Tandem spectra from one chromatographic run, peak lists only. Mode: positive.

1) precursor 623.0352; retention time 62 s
* 224.0569, 219
* 256.2633, 204
* 350.8898, 219
* 351.9533, 188
* 353.9609, 212
* 371.8671, 176
* 384.9828, 255
* 385.0959, 231
* 393.9463, 188
* 396.9663, 204
* 411.0495, 223
* 415.9628, 192
* 444.9865, 180
* 455.9979, 188
* 506.8293, 212
* 523.1129, 266
* 540.0127, 999
* 541.0167, 176
* 558.0246, 545
* 593.2108, 192
* 600.1006, 180
* 623.0301, 831

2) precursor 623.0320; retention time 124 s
* 178.0688, 198
* 270.9397, 174
* 290.9708, 261
* 294.0611, 168
* 309.9604, 174
* 320.9681, 171
* 407.0054, 154
* 433.0338, 231
* 460.8456, 184
* 477.9855, 305
* 479.9866, 158
* 511.2380, 184
* 527.1671, 174
* 530.8521, 188
* 540.0032, 945
* 541.0079, 386
* 558.0299, 208
* 559.2131, 178
* 577.1463, 164
* 602.0258, 178
* 605.8458, 164
* 623.0338, 999

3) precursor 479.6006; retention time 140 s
* 126.0586, 134
* 136.0609, 999
* 137.0667, 114
* 153.0546, 103
* 185.0857, 98
* 186.0768, 100
* 195.0740, 129
* 216.0894, 451
* 217.0897, 125
* 231.0851, 116
* 238.0657, 136
* 283.1168, 100
* 290.0148, 109
* 298.0896, 98
* 308.1601, 96
* 332.0814, 156
* 334.0829, 123
* 347.1756, 119
* 351.1872, 100
* 357.1650, 105
* 362.9367, 214
* 477.7889, 119

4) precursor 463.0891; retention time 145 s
* 111.9172, 125
* 112.0495, 999
* 113.0516, 144
* 114.0936, 135
* 119.0401, 122
* 136.0614, 861
* 137.0616, 161
* 143.1218, 135
* 161.0575, 329
* 191.0833, 118
* 200.8692, 135
* 217.0930, 163
* 218.1222, 125
* 224.1016, 161
* 314.0649, 131
* 329.0524, 144
* 344.9835, 142
* 345.0499, 140
* 350.6554, 172
* 364.9691, 140
* 385.1468, 170
* 450.2351, 133

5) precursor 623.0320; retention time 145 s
* 112.0508, 497
* 125.9852, 309
* 134.0347, 283
* 138.0571, 244
* 173.0856, 227
* 192.0765, 249
* 193.0778, 240
* 204.0835, 244
* 268.9182, 249
* 273.1297, 257
* 291.9345, 249
* 310.1354, 240
* 332.0629, 283
* 336.9380, 274
* 400.1888, 279
* 400.9526, 279
* 477.9970, 304
* 540.0037, 999
* 602.0257, 300
* 619.9739, 253
* 620.7760, 236
* 623.0406, 879

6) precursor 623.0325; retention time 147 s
* 112.0498, 617
* 126.0506, 359
* 134.0324, 303
* 136.0639, 528
* 152.0566, 595
* 167.8022, 365
* 174.0441, 309
* 186.0827, 354
* 216.0910, 954
* 218.1253, 320
* 291.9415, 398
* 316.1928, 325
* 318.0406, 297
* 332.9475, 331
* 352.1609, 371
* 363.6793, 325
* 457.9742, 432
* 514.2765, 371
* 529.4335, 297
* 540.0062, 842
* 550.9009, 292
* 623.0245, 999

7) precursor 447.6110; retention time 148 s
* 112.0586, 168
* 113.0492, 127
* 135.0351, 123
* 136.0613, 999
* 137.0670, 134
* 145.0903, 140
* 147.0747, 115
* 152.0534, 519
* 155.0778, 125
* 158.1025, 121
* 161.0656, 172
* 216.0917, 155
* 227.0899, 136
* 232.0798, 123
* 239.1160, 129
* 246.1069, 136
* 291.1536, 119
* 331.0708, 129
* 381.1815, 151
* 395.6918, 119
* 406.0952, 131
* 438.7354, 140

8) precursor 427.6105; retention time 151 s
* 112.0502, 737
* 119.0400, 139
* 126.0619, 139
* 136.0608, 999
* 153.0598, 128
* 169.0997, 130
* 185.9741, 132
* 199.1179, 207
* 210.0833, 195
* 216.0890, 301
* 217.1017, 209
* 224.1372, 128
* 235.0730, 130
* 248.1945, 132
* 256.1933, 166
* 258.7961, 148
* 268.1070, 141
* 332.0777, 202
* 337.6607, 148
* 345.1716, 150
* 372.1814, 139
* 412.0374, 211

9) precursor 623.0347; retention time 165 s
* 108.0442, 136
* 138.0555, 225
* 144.0650, 223
* 157.0944, 171
* 226.1684, 141
* 240.0946, 143
* 269.7139, 146
* 276.1536, 188
* 279.1411, 146
* 287.1012, 156
* 310.9268, 153
* 315.1556, 166
* 405.2146, 183
* 408.1248, 138
* 414.2150, 143
* 477.9904, 287
* 498.2869, 148
* 514.7809, 205
* 522.2039, 153
* 528.0251, 161
* 540.0110, 198
* 623.0340, 999

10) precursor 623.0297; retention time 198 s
* 139.8282, 297
* 183.1062, 274
* 216.0863, 274
* 220.0254, 283
* 229.9624, 351
* 237.1190, 301
* 240.1405, 310
* 270.9752, 269
* 349.1600, 274
* 391.2242, 337
* 406.2992, 310
* 428.2522, 333
* 455.9590, 260
* 477.9889, 515
* 491.6925, 274
* 500.9477, 287
* 505.0848, 264
* 540.0201, 292
* 558.0020, 351
* 558.6998, 297
* 597.7889, 269
* 623.0378, 999

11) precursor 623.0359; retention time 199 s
* 105.0508, 289
* 126.0431, 366
* 142.9387, 466
* 187.1089, 350
* 195.1076, 344
* 286.1438, 350
* 292.8487, 372
* 312.1021, 294
* 321.1104, 339
* 331.9504, 311
* 333.9489, 327
* 385.1895, 377
* 395.1426, 294
* 433.2073, 327
* 455.9774, 327
* 477.9881, 405
* 509.1679, 377
* 518.3138, 333
* 522.2266, 361
* 540.0032, 999
* 556.8087, 339
* 623.0382, 949

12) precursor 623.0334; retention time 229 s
* 101.0756, 141
* 130.1033, 131
* 155.0853, 276
* 211.1448, 110
* 219.1625, 125
* 299.2132, 125
* 320.1298, 151
* 333.0341, 139
* 365.1587, 123
* 376.9439, 141
* 384.9202, 114
* 415.9604, 139
* 440.9951, 127
* 455.2208, 121
* 456.9915, 116
* 477.9840, 215
* 512.2493, 112
* 515.5613, 112
* 517.7074, 153
* 539.9905, 212
* 558.5876, 112
* 623.0363, 999

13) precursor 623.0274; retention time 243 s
* 133.0835, 300
* 139.0444, 355
* 167.9359, 355
* 302.3157, 300
* 393.9698, 311
* 526.0217, 382
* 526.9978, 306
* 537.8957, 322
* 538.9111, 360
* 539.9950, 513
* 551.9130, 311
* 553.9088, 322
* 558.0217, 388
* 576.1672, 333
* 583.4617, 317
* 604.2171, 311
* 605.9528, 366
* 605.9683, 306
* 607.1278, 366
* 607.9536, 999
* 610.3352, 300
* 623.0297, 955

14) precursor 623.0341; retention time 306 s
* 140.0729, 495
* 195.0965, 549
* 206.9661, 540
* 253.1796, 468
* 291.1028, 459
* 293.1345, 486
* 299.1961, 558
* 300.9729, 468
* 303.2359, 567
* 306.8499, 576
* 334.9413, 459
* 337.2408, 594
* 353.9459, 504
* 365.0297, 504
* 365.2749, 522
* 393.9778, 459
* 396.2180, 459
* 451.1632, 477
* 488.9422, 468
* 540.0017, 918
* 558.0156, 513
* 623.0360, 999

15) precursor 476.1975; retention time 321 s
* 97.9902, 161
* 100.0753, 145
* 116.0062, 164
* 136.1301, 152
* 172.9419, 141
* 197.9935, 157
* 215.0333, 141
* 229.1017, 138
* 231.9817, 189
* 246.0979, 150
* 263.2893, 166
* 279.1382, 152
* 319.1914, 680
* 321.2291, 182
* 325.0015, 166
* 335.1450, 173
* 337.2072, 999
* 339.2103, 175
* 355.2206, 265
* 356.2224, 228
* 356.3024, 141
* 395.1430, 155

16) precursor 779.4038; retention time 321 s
* 125.1294, 75
* 167.1771, 78
* 183.1577, 81
* 184.0789, 82
* 205.1032, 113
* 215.8560, 71
* 242.8098, 74
* 263.2270, 83
* 282.2486, 79
* 297.1357, 71
* 298.2667, 126
* 298.8561, 81
* 303.2291, 999
* 303.2831, 118
* 303.3671, 74
* 304.2367, 354
* 321.2497, 141
* 344.1240, 74
* 401.2038, 71
* 437.2060, 150
* 609.1777, 85
* 636.1290, 79

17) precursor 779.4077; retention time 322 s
* 96.0421, 82
* 171.1091, 92
* 193.1553, 82
* 210.1613, 94
* 246.2258, 87
* 258.2849, 100
* 303.2289, 999
* 303.3083, 137
* 304.2314, 204
* 308.0248, 94
* 321.2265, 128
* 351.2269, 132
* 361.2762, 91
* 389.1912, 85
* 396.2423, 89
* 417.2309, 89
* 419.1942, 98
* 435.1587, 123
* 445.1505, 91
* 454.1672, 98
* 477.1087, 91
* 497.9726, 98

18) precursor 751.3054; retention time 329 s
* 109.0983, 104
* 119.0866, 111
* 184.0785, 104
* 204.0507, 106
* 204.0905, 111
* 264.2636, 95
* 317.2640, 89
* 321.2703, 109
* 337.1079, 213
* 343.1577, 100
* 356.8871, 91
* 389.1707, 111
* 407.0608, 96
* 417.1568, 106
* 419.0956, 89
* 437.1917, 999
* 438.1946, 333
* 439.2047, 122
* 443.3018, 109
* 454.1865, 113
* 489.3504, 96
* 500.8587, 91

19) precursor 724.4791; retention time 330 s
* 184.0598, 148
* 184.0787, 270
* 186.9132, 107
* 309.1418, 148
* 310.2660, 166
* 336.2203, 107
* 337.1063, 116
* 340.2553, 123
* 372.9717, 118
* 406.9771, 109
* 412.2755, 111
* 436.9804, 116
* 437.1937, 999
* 438.1962, 279
* 439.2378, 145
* 441.0787, 141
* 454.0049, 148
* 510.8423, 114
* 574.5463, 109
* 642.2392, 109
* 657.0481, 145
* 670.3727, 123

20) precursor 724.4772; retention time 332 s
* 104.1117, 97
* 129.0536, 88
* 129.1349, 92
* 233.1479, 83
* 253.1767, 77
* 286.3139, 76
* 288.2882, 79
* 308.2236, 73
* 337.1000, 85
* 337.1425, 75
* 417.9375, 116
* 419.0476, 89
* 437.1923, 999
* 438.1960, 143
* 439.1938, 94
* 440.2112, 99
* 446.1826, 85
* 482.2103, 92
* 527.3088, 77
* 586.0869, 77
* 650.0513, 83
* 667.4958, 80

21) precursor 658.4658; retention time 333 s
* 109.0715, 62
* 170.0939, 52
* 177.0411, 70
* 197.8186, 56
* 199.0423, 70
* 242.9027, 59
* 244.2614, 999
* 244.9081, 57
* 245.2669, 125
* 265.1859, 52
* 278.9023, 66
* 299.9085, 55
* 381.0074, 76
* 395.1745, 67
* 416.0378, 64
* 417.1576, 53
* 438.1901, 102
* 438.2407, 56
* 443.1353, 53
* 459.2426, 74
* 619.0390, 65
* 633.1493, 58

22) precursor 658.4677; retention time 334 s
* 123.1301, 50
* 149.0557, 54
* 173.0803, 50
* 192.7685, 47
* 217.0724, 45
* 244.2210, 55
* 244.2616, 999
* 245.2647, 266
* 289.1865, 55
* 337.1054, 48
* 356.9666, 47
* 395.9689, 48
* 437.1870, 108
* 437.2465, 51
* 438.1763, 53
* 463.9272, 65
* 475.0650, 56
* 506.9547, 53
* 527.4590, 48
* 566.3474, 57
* 579.1678, 52
* 598.1738, 50

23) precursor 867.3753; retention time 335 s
* 119.0834, 76
* 176.9987, 60
* 244.2520, 133
* 394.2383, 84
* 399.0244, 62
* 437.1965, 107
* 448.4694, 64
* 453.1655, 999
* 454.1710, 486
* 455.1707, 142
* 455.2596, 60
* 455.8323, 68
* 456.9109, 56
* 458.0504, 66
* 489.0610, 60
* 497.3069, 93
* 532.8138, 65
* 599.9837, 56
* 639.0747, 57
* 770.2451, 57
* 792.1956, 58
* 820.0176, 58

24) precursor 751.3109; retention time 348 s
* 116.0726, 22
* 135.0885, 23
* 136.0838, 26
* 149.0559, 40
* 317.0772, 23
* 317.2826, 23
* 337.1052, 405
* 337.2284, 21
* 338.1093, 81
* 371.2009, 23
* 391.2450, 25
* 420.8076, 21
* 435.8557, 24
* 436.8522, 24
* 437.1938, 999
* 438.1994, 263
* 439.1965, 68
* 440.7933, 22
* 516.8313, 20
* 585.2887, 21
* 621.4207, 20
* 653.1926, 23

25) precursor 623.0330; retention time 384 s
* 177.1204, 255
* 184.0761, 255
* 186.0798, 229
* 195.1604, 236
* 271.2316, 339
* 292.2028, 278
* 301.2351, 316
* 321.2390, 999
* 322.0301, 248
* 322.2549, 404
* 324.2419, 313
* 324.2734, 221
* 347.2328, 252
* 351.2524, 229
* 365.1349, 629
* 366.1366, 221
* 423.2776, 263
* 599.0930, 252
* 603.3968, 343
* 620.3240, 355
* 620.4391, 240
* 621.4473, 282

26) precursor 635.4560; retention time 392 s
* 121.0698, 166
* 133.0858, 239
* 149.0995, 126
* 163.0753, 227
* 177.1108, 211
* 205.8981, 150
* 236.0861, 130
* 274.2347, 124
* 286.3206, 146
* 291.2383, 255
* 309.1981, 180
* 335.2199, 314
* 337.1353, 154
* 337.2065, 219
* 338.1141, 199
* 338.2033, 195
* 339.1870, 178
* 355.2145, 683
* 365.1373, 999
* 366.1382, 284
* 381.0424, 124
* 635.4473, 158

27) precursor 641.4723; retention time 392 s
* 163.0759, 244
* 164.0741, 75
* 175.0368, 64
* 184.0720, 64
* 202.0289, 77
* 243.2870, 69
* 291.0726, 72
* 321.2426, 78
* 328.8399, 67
* 333.2776, 75
* 337.2046, 70
* 343.2212, 244
* 343.2800, 65
* 344.2227, 92
* 346.3275, 96
* 349.2425, 103
* 364.2177, 69
* 365.1361, 999
* 366.1331, 205
* 367.1432, 105
* 448.2804, 69
* 639.4242, 87

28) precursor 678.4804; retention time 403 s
* 127.1488, 115
* 133.0857, 241
* 138.0542, 138
* 149.0957, 99
* 165.0936, 126
* 184.0735, 999
* 185.0731, 180
* 212.1428, 79
* 222.2310, 78
* 235.1372, 80
* 247.2048, 82
* 261.2130, 85
* 265.2572, 76
* 291.2307, 313
* 335.2639, 94
* 337.2411, 85
* 340.3034, 84
* 364.2828, 94
* 365.2799, 84
* 366.6916, 94
* 468.7997, 110
* 593.2404, 81

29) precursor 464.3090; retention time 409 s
* 104.1075, 428
* 143.9933, 265
* 149.1289, 250
* 172.0643, 240
* 188.0507, 275
* 189.0524, 311
* 199.0868, 464
* 201.0662, 245
* 215.0853, 280
* 216.1244, 347
* 239.1989, 255
* 256.9062, 311
* 263.1727, 321
* 287.0134, 306
* 337.1652, 301
* 339.2219, 296
* 349.3050, 296
* 376.2073, 275
* 404.3944, 316
* 434.2125, 479
* 435.2158, 255
* 464.3044, 999

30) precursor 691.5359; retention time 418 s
* 183.9924, 112
* 184.0700, 399
* 185.0941, 123
* 251.1689, 102
* 254.9921, 104
* 267.2257, 116
* 293.2026, 114
* 298.3063, 104
* 349.1939, 117
* 377.2567, 104
* 378.3346, 106
* 391.1619, 106
* 394.2620, 132
* 459.1358, 132
* 487.2718, 127
* 493.9216, 112
* 524.3638, 108
* 550.5168, 999
* 550.5855, 121
* 551.5309, 231
* 552.5294, 267
* 553.5365, 185

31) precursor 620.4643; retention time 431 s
* 117.0594, 142
* 154.1163, 126
* 173.0747, 107
* 264.2710, 114
* 265.2584, 100
* 319.1644, 121
* 321.2391, 999
* 321.2733, 106
* 322.2432, 485
* 323.2466, 125
* 335.1263, 140
* 335.2573, 100
* 336.1489, 106
* 339.2143, 106
* 342.1825, 118
* 413.9636, 113
* 431.1610, 106
* 519.3588, 99
* 520.9818, 113
* 539.9999, 104
* 540.0500, 151
* 572.5555, 97

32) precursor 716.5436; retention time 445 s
* 125.0051, 136
* 125.1519, 144
* 133.0848, 468
* 175.0942, 163
* 177.1081, 216
* 179.1469, 163
* 184.0718, 999
* 185.0778, 130
* 221.1383, 134
* 267.1732, 126
* 298.3023, 126
* 325.2300, 124
* 354.2782, 126
* 389.3182, 124
* 391.3017, 136
* 421.3447, 154
* 460.2772, 210
* 503.2986, 540
* 504.3078, 134
* 575.5042, 325
* 577.5135, 169
* 600.3187, 124

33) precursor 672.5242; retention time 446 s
* 108.0420, 153
* 111.0880, 134
* 133.0842, 999
* 141.0909, 145
* 162.0583, 198
* 175.0904, 145
* 177.1087, 489
* 177.1292, 198
* 184.0717, 404
* 197.0864, 138
* 202.1019, 132
* 221.1376, 202
* 264.2684, 170
* 317.2144, 134
* 325.2749, 315
* 341.2640, 132
* 350.2751, 147
* 383.3031, 132
* 459.2708, 276
* 489.3592, 268
* 613.3475, 202
* 614.3568, 157

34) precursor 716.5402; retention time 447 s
* 87.9768, 109
* 98.1060, 103
* 133.0873, 155
* 164.0024, 100
* 177.1136, 177
* 184.0739, 999
* 184.1216, 94
* 186.1229, 101
* 221.1393, 142
* 239.2394, 95
* 249.1816, 87
* 291.0923, 91
* 338.2726, 125
* 384.2571, 94
* 441.3257, 97
* 575.5058, 177
* 576.5018, 139
* 577.5013, 86
* 579.5162, 134
* 587.5060, 92
* 590.5187, 85
* 593.2922, 97

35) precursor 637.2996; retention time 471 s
* 147.1160, 88
* 184.0671, 168
* 190.1607, 95
* 221.1855, 88
* 221.2180, 85
* 239.0447, 87
* 273.2046, 92
* 275.2422, 88
* 334.8389, 114
* 350.2787, 92
* 393.0982, 112
* 394.0994, 87
* 395.0978, 102
* 397.3814, 173
* 449.1465, 102
* 496.3965, 123
* 525.1788, 194
* 558.3424, 95
* 581.2424, 999
* 582.2450, 380
* 583.2496, 136
* 637.3044, 309

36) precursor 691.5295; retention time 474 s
* 125.0072, 83
* 183.9461, 89
* 184.0350, 104
* 184.0719, 999
* 185.0737, 115
* 191.1239, 79
* 204.0362, 75
* 275.2056, 74
* 279.1271, 74
* 298.3363, 72
* 334.2896, 79
* 337.1048, 82
* 340.3021, 74
* 391.3284, 79
* 416.2554, 71
* 522.1161, 71
* 550.5067, 232
* 550.5769, 75
* 551.5181, 75
* 552.5349, 144
* 553.6502, 83
* 610.2846, 93

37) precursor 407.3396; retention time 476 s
* 119.0790, 73
* 133.0261, 79
* 133.0880, 79
* 140.0728, 76
* 144.8270, 64
* 149.1002, 71
* 153.0916, 83
* 163.0138, 74
* 164.1477, 74
* 184.0743, 394
* 235.1581, 68
* 264.2748, 172
* 303.2218, 65
* 320.3128, 76
* 327.2840, 70
* 335.2795, 82
* 336.2994, 68
* 349.2679, 80
* 405.1583, 71
* 405.3020, 203
* 405.3387, 62
* 407.3425, 999

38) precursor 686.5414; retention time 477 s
* 75.0654, 120
* 97.0792, 153
* 109.1046, 115
* 127.1434, 122
* 133.0862, 595
* 135.0952, 117
* 141.1615, 153
* 161.1337, 120
* 169.1074, 117
* 177.1124, 316
* 178.1137, 120
* 184.0727, 999
* 202.9082, 120
* 211.2401, 216
* 222.1507, 106
* 255.2946, 117
* 282.2869, 102
* 342.9077, 106
* 374.3011, 108
* 425.2222, 128
* 565.5905, 106
* 669.5096, 111

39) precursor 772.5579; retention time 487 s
* 124.9983, 43
* 163.1536, 40
* 178.0848, 53
* 184.0727, 999
* 184.1000, 105
* 185.0763, 148
* 186.0880, 42
* 186.1994, 38
* 204.0844, 50
* 206.1522, 48
* 267.1265, 49
* 277.2517, 39
* 301.2216, 38
* 341.3127, 82
* 494.5627, 37
* 495.5654, 49
* 565.5679, 39
* 586.4289, 41
* 602.5092, 41
* 631.5697, 45
* 770.6224, 49
* 772.5491, 69

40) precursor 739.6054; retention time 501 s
* 184.0733, 115
* 185.0763, 35
* 381.2976, 999
* 382.3003, 228
* 383.3052, 54
* 599.4948, 22

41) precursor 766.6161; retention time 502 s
* 124.9965, 65
* 164.0108, 111
* 184.0727, 999
* 185.0783, 259
* 186.0776, 136
* 220.1673, 94
* 221.1741, 204
* 236.1613, 145
* 239.2431, 70
* 250.1767, 142
* 266.1732, 110
* 291.2081, 70
* 354.2677, 68
* 363.3077, 64
* 381.2995, 67
* 406.3133, 69
* 406.3284, 81
* 409.4182, 76
* 623.5051, 221
* 624.5060, 140
* 627.5192, 102
* 628.5223, 82

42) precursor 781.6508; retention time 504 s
* 103.9250, 20
* 184.0728, 999
* 263.2435, 23
* 264.2668, 20
* 381.2952, 38
* 382.3060, 22
* 419.2909, 22
* 421.2751, 22
* 421.3530, 22
* 422.3271, 24
* 423.2238, 21
* 423.3429, 930
* 423.4095, 26
* 424.3462, 234
* 425.3473, 30
* 494.5638, 27
* 495.5472, 23
* 495.5765, 26
* 599.4752, 31
* 723.4872, 38

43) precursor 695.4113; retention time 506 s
* 126.0522, 125
* 138.0539, 313
* 144.0678, 147
* 168.0610, 272
* 184.0747, 333
* 186.0705, 228
* 187.0771, 125
* 204.0848, 999
* 205.0833, 182
* 265.2734, 131
* 335.2560, 180
* 341.1584, 216
* 366.1470, 129
* 372.3084, 139
* 381.2986, 285
* 386.2362, 141
* 512.2318, 129
* 518.4728, 210
* 536.5035, 248
* 692.5033, 164
* 692.5571, 151
* 693.5259, 424

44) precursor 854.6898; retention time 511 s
* 98.0315, 98
* 125.0011, 105
* 126.0567, 105
* 179.9092, 114
* 184.0739, 999
* 185.0728, 171
* 221.1715, 133
* 237.1381, 105
* 270.9727, 109
* 341.3164, 104
* 439.1987, 118
* 453.3368, 133
* 461.2473, 104
* 479.3748, 96
* 494.5610, 194
* 495.5716, 214
* 575.5021, 200
* 576.5317, 125
* 578.5613, 131
* 579.5308, 107
* 794.6044, 234
* 850.6674, 116

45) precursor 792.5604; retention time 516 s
* 184.0724, 999
* 184.1328, 59
* 185.0738, 141
* 186.0730, 70
* 186.1006, 57
* 339.2970, 72
* 421.2918, 55
* 479.3762, 101
* 482.3246, 54
* 494.5618, 65
* 495.5691, 75
* 508.5619, 51
* 510.5637, 66
* 536.5010, 95
* 605.5558, 107
* 606.5330, 74
* 649.5310, 61
* 651.5296, 81
* 652.5375, 93
* 653.5524, 58
* 734.5905, 52
* 790.6186, 64

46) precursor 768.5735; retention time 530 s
* 124.9979, 70
* 147.1100, 68
* 163.1525, 69
* 164.0051, 61
* 184.0714, 999
* 184.1036, 72
* 185.0704, 76
* 223.1400, 67
* 240.2379, 77
* 358.2762, 73
* 425.2321, 71
* 494.5666, 72
* 561.4502, 69
* 565.5164, 63
* 623.5090, 147
* 624.5046, 140
* 624.5933, 78
* 625.4983, 114
* 627.5152, 103
* 627.5510, 101
* 709.5149, 78
* 768.5779, 115

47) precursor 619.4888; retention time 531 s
* 95.0507, 212
* 133.0876, 120
* 184.0730, 165
* 202.0532, 120
* 210.9765, 127
* 247.1954, 149
* 253.1058, 154
* 264.2705, 393
* 283.2899, 129
* 309.1999, 118
* 321.2376, 325
* 335.2128, 172
* 339.2486, 145
* 362.2988, 115
* 377.2781, 149
* 391.3213, 124
* 416.1898, 118
* 429.3416, 124
* 431.2837, 124
* 555.3718, 127
* 574.4532, 133
* 619.4874, 999

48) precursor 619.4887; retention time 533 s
* 104.1048, 69
* 126.1010, 68
* 140.0680, 87
* 163.1152, 86
* 170.1220, 77
* 215.1523, 66
* 239.1158, 79
* 258.2843, 89
* 264.2714, 254
* 295.1489, 76
* 303.2251, 72
* 319.2143, 103
* 321.2427, 173
* 322.2520, 170
* 323.1185, 66
* 336.1570, 76
* 340.3392, 93
* 466.3958, 75
* 571.3719, 76
* 604.6172, 72
* 617.4882, 68
* 619.4869, 999

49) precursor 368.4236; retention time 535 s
* 109.0989, 90
* 111.1195, 55
* 115.0765, 85
* 121.1113, 78
* 124.9986, 61
* 147.1156, 150
* 148.8906, 62
* 162.9580, 69
* 167.1023, 51
* 205.9206, 69
* 213.1163, 72
* 216.1741, 70
* 251.0554, 80
* 280.1315, 47
* 296.3592, 62
* 318.6643, 63
* 322.2118, 65
* 325.3343, 51
* 338.1574, 81
* 352.3553, 92
* 365.8464, 70
* 368.4199, 999

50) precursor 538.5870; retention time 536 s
* 120.8664, 170
* 121.0610, 141
* 133.1018, 143
* 137.1313, 129
* 185.1346, 157
* 228.1906, 127
* 235.1307, 123
* 254.2370, 136
* 264.2607, 307
* 265.2661, 281
* 268.2728, 129
* 268.3021, 134
* 282.3095, 241
* 286.3161, 154
* 338.3804, 154
* 397.3661, 136
* 495.2998, 184
* 507.5094, 139
* 520.5864, 129
* 536.4628, 132
* 536.6037, 220
* 538.5936, 999

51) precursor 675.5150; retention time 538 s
* 131.0780, 45
* 140.0755, 52
* 184.0714, 195
* 231.1250, 42
* 255.1956, 38
* 276.2333, 40
* 283.2581, 40
* 289.2815, 39
* 292.2653, 53
* 301.2730, 44
* 321.2451, 76
* 322.2446, 72
* 337.2162, 40
* 337.2722, 43
* 347.2285, 49
* 355.2930, 72
* 377.2610, 64
* 393.3079, 39
* 536.5211, 55
* 588.3560, 41
* 673.4766, 47
* 675.5179, 999

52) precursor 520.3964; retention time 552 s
* 98.9824, 52
* 155.0361, 52
* 180.1171, 42
* 253.1135, 44
* 254.2479, 999
* 255.2490, 176
* 255.8882, 48
* 267.1548, 105
* 270.3154, 41
* 270.7926, 50
* 275.0122, 47
* 291.2762, 53
* 297.2775, 45
* 364.2751, 89
* 423.3966, 56
* 459.3428, 45
* 460.3662, 51
* 473.3440, 63
* 477.3539, 106
* 477.4339, 44
* 518.5936, 48
* 520.4014, 531

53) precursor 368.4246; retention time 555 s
* 107.0857, 130
* 116.1089, 165
* 121.1028, 156
* 127.0406, 107
* 133.1021, 126
* 139.0727, 116
* 161.0683, 109
* 174.0677, 133
* 179.1793, 109
* 184.0708, 140
* 230.1409, 140
* 261.2580, 107
* 263.1152, 130
* 264.2675, 102
* 269.2803, 109
* 273.9913, 112
* 279.1448, 144
* 299.8742, 128
* 321.2209, 107
* 324.3265, 128
* 353.2025, 107
* 368.4229, 999

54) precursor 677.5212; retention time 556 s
* 97.1025, 53
* 139.1074, 41
* 142.0558, 43
* 184.0760, 78
* 186.0833, 51
* 270.2929, 52
* 289.1082, 42
* 294.2751, 63
* 296.2528, 42
* 312.2971, 85
* 338.3142, 43
* 368.2986, 46
* 378.0362, 43
* 405.9905, 51
* 423.3095, 43
* 533.7675, 53
* 535.0680, 46
* 536.5026, 999
* 537.5078, 366
* 538.5137, 250
* 675.5122, 156
* 675.5986, 43

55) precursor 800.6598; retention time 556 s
* 184.0722, 999
* 185.0741, 129
* 264.2661, 139
* 265.2660, 44
* 356.3492, 41
* 361.2814, 41
* 402.2662, 37
* 419.3233, 46
* 460.3709, 43
* 584.6810, 38
* 590.5811, 89
* 602.5838, 141
* 602.8019, 38
* 603.5858, 76
* 604.5925, 45
* 620.5951, 120
* 661.6154, 47
* 662.6148, 37
* 744.5714, 41
* 745.7325, 40
* 782.6472, 51
* 783.6497, 43

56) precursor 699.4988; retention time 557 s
* 123.0526, 68
* 131.0707, 64
* 171.0695, 83
* 184.0732, 999
* 204.1158, 63
* 225.0494, 68
* 297.0834, 177
* 337.2720, 139
* 339.2925, 107
* 355.0678, 144
* 357.0895, 77
* 364.2544, 67
* 373.1222, 67
* 429.0758, 97
* 432.4742, 74
* 433.2718, 73
* 557.6142, 65
* 558.4837, 99
* 561.5290, 90
* 576.4802, 69
* 576.5412, 73
* 656.4549, 135

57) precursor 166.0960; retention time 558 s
* 94.0634, 124
* 96.0712, 83
* 99.0673, 79
* 106.0616, 83
* 107.0564, 79
* 109.0735, 50
* 121.0763, 81
* 124.0867, 999
* 125.0866, 200
* 150.1180, 98

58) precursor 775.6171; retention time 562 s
* 149.1290, 42
* 160.9073, 46
* 167.0439, 43
* 184.0745, 999
* 185.0792, 166
* 191.1718, 41
* 268.2837, 44
* 295.2767, 48
* 297.1650, 47
* 299.3037, 48
* 327.1883, 44
* 337.2054, 42
* 339.2783, 55
* 361.2717, 62
* 407.3475, 44
* 410.4682, 44
* 480.5120, 50
* 494.5668, 137
* 495.5719, 44
* 614.6420, 46
* 633.5453, 46
* 773.6208, 51

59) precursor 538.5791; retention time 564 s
* 118.0967, 360
* 133.0863, 392
* 138.1229, 335
* 177.1632, 341
* 191.0480, 335
* 253.1108, 373
* 253.2762, 335
* 256.2601, 632
* 265.2730, 335
* 270.3223, 367
* 272.2802, 379
* 282.3122, 999
* 286.3181, 923
* 301.1349, 348
* 403.3573, 373
* 444.1831, 335
* 491.4170, 386
* 514.8231, 367
* 520.5833, 379
* 520.6003, 639
* 535.4169, 341
* 536.6094, 834

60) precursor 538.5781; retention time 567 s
* 140.1368, 345
* 177.1102, 350
* 211.8363, 411
* 217.0846, 324
* 231.2068, 401
* 254.2821, 467
* 256.2670, 593
* 265.2686, 380
* 282.3149, 756
* 284.2919, 431
* 285.3028, 309
* 349.3173, 320
* 381.8387, 324
* 392.3548, 426
* 475.4690, 309
* 480.5116, 385
* 496.3952, 324
* 506.5217, 350
* 520.5870, 690
* 521.5947, 355
* 536.4232, 411
* 536.5885, 999

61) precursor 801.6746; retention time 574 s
* 122.1070, 46
* 184.0728, 999
* 185.0765, 112
* 248.2381, 47
* 252.2639, 99
* 264.2687, 364
* 265.2779, 48
* 356.3334, 51
* 356.3617, 60
* 410.4750, 61
* 466.3252, 59
* 522.5966, 46
* 590.5829, 79
* 591.5988, 72
* 602.5818, 177
* 603.5941, 102
* 604.5952, 53
* 620.5997, 150
* 621.6003, 159
* 745.4675, 118
* 782.6575, 48
* 783.6678, 61

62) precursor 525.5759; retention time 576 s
* 97.1012, 234
* 106.0886, 237
* 109.1022, 308
* 161.1519, 271
* 207.1841, 244
* 270.2733, 274
* 282.2775, 555
* 282.3103, 373
* 283.2628, 447
* 288.2872, 251
* 300.2824, 295
* 373.3338, 264
* 395.3809, 257
* 480.5192, 674
* 481.5184, 620
* 482.5282, 315
* 505.0022, 254
* 506.5660, 278
* 507.5703, 268
* 522.5969, 559
* 523.5992, 522
* 525.5806, 999

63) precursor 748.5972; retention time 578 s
* 71.0094, 44
* 105.0673, 41
* 125.0024, 40
* 133.1090, 48
* 161.9399, 41
* 165.1589, 40
* 172.1170, 50
* 184.0732, 999
* 185.0738, 172
* 250.2598, 52
* 283.2769, 41
* 323.3161, 40
* 329.1899, 40
* 385.2757, 84
* 410.4832, 46
* 489.0618, 40
* 603.5590, 51
* 605.5530, 161
* 606.5536, 110
* 607.5540, 45
* 685.8559, 40
* 745.5883, 43

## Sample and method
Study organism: Pseudomonas aeruginosa group
Mass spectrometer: maXis
Sample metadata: health: cystic fibrosis; material: sputum culture in artificial CF medium; setting: pH 6
Dataset: WinCF pH Experiments
